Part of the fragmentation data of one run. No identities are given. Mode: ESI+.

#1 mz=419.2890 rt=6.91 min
m/z	Relative intensity
91.0574	1.000
92.0614	0.077
121.0157	0.053
165.1355	0.040
184.9561	0.093
202.9666	0.050
333.1750	0.079
419.2862	0.983

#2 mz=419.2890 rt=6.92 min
m/z	Relative intensity
91.0583	0.661
92.0603	0.034
171.0696	0.028
184.9540	0.049
293.1415	0.048
333.1721	0.066
419.2883	1.000

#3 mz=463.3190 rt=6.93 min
m/z	Relative intensity
79.0599	0.035
91.0572	0.066
93.0750	0.046
95.0875	0.080
105.0737	0.115
107.0882	0.039
119.0914	0.071
129.0708	0.042
131.0929	0.035
133.1054	0.034
145.1078	0.113
159.1227	0.059
171.1225	0.056
181.1053	0.049
183.1235	0.071
185.1362	0.044
195.1229	0.042
463.3154	1.000

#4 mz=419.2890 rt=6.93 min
m/z	Relative intensity
91.0579	0.397
121.0191	0.016
142.0633	0.021
171.0685	0.017
184.9536	0.045
256.0186	0.024
293.1459	0.069
333.1754	0.057
380.0710	0.017
419.2878	1.000

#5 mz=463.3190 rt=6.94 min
m/z	Relative intensity
91.0602	0.111
93.0732	0.103
95.0904	0.088
105.0746	0.135
109.0997	0.054
121.1033	0.080
127.0426	0.069
129.0750	0.056
131.0908	0.129
133.1066	0.075
143.0913	0.066
145.1057	0.200
159.1230	0.072
169.1062	0.053
171.1226	0.107
197.1383	0.077
337.1698	0.090
463.3153	1.000

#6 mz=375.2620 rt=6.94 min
m/z	Relative intensity
67.0529	0.058
83.0909	0.056
111.0468	0.049
142.0853	0.053
145.1099	0.056
170.9602	0.049
171.0752	0.049
171.0863	0.156
187.0849	0.049
188.0426	0.051
193.0914	0.049
211.1534	0.049
232.1334	0.058
233.0854	0.051
252.9532	0.049
303.1732	0.066
338.8563	0.107
375.2635	1.000

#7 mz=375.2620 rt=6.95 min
m/z	Relative intensity
95.0834	0.036
106.0597	0.072
117.0638	0.122
121.0338	0.034
127.1005	0.057
132.0604	0.036
143.1511	0.039
149.0341	0.084
158.1073	0.056
177.0203	0.049
196.0781	0.043
207.1313	0.038
213.0271	0.036
221.9911	0.041
249.1261	0.039
273.1710	0.046
296.0072	0.046
375.2590	1.000

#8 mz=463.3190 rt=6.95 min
m/z	Relative intensity
91.0568	0.086
93.0741	0.092
95.0881	0.109
105.0733	0.214
107.0895	0.115
121.1038	0.064
131.0895	0.127
133.1068	0.101
143.0897	0.079
145.1068	0.110
147.1204	0.077
157.1073	0.093
159.1240	0.092
171.1205	0.099
185.1375	0.070
243.1379	0.071
337.1747	0.095
463.3136	1.000

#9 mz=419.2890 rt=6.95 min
m/z	Relative intensity
91.0577	0.160
112.0530	0.025
129.1096	0.008
142.0681	0.017
155.0735	0.007
171.0654	0.021
184.9564	0.025
256.0279	0.007
277.0166	0.006
293.1415	0.053
294.1387	0.009
333.1744	0.027
347.1970	0.008
374.3237	0.019
419.2875	1.000

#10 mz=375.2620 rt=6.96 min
m/z	Relative intensity
81.0712	0.077
86.0979	0.090
94.0673	0.049
98.0394	0.111
106.0536	0.094
112.0531	0.041
117.0737	0.040
127.0483	0.044
157.1052	0.038
158.9258	0.044
171.0839	0.078
220.9952	0.074
225.1687	0.044
246.1914	0.040
249.1142	0.246
289.1597	0.046
338.8582	0.069
375.2605	1.000

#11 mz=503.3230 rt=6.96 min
m/z	Relative intensity
80.0651	0.059
84.0472	0.054
91.0546	0.100
133.1019	0.055
146.0721	0.066
162.1387	0.052
173.1392	0.057
309.1742	0.073
315.1738	0.055
334.2528	0.152
389.2526	0.163
389.2720	0.051
390.2602	0.185
417.2753	0.080
425.8123	0.050
459.3347	0.336
481.2321	0.050
503.3260	1.000

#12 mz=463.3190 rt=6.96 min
m/z	Relative intensity
91.0585	0.194
93.0723	0.161
105.0740	0.239
107.0908	0.115
117.0759	0.149
119.0890	0.135
133.1073	0.141
143.0895	0.118
145.1029	0.205
147.1223	0.109
157.1033	0.150
159.1209	0.132
171.1228	0.184
173.0976	0.169
183.1241	0.165
195.1253	0.101
197.1382	0.135
463.3156	1.000
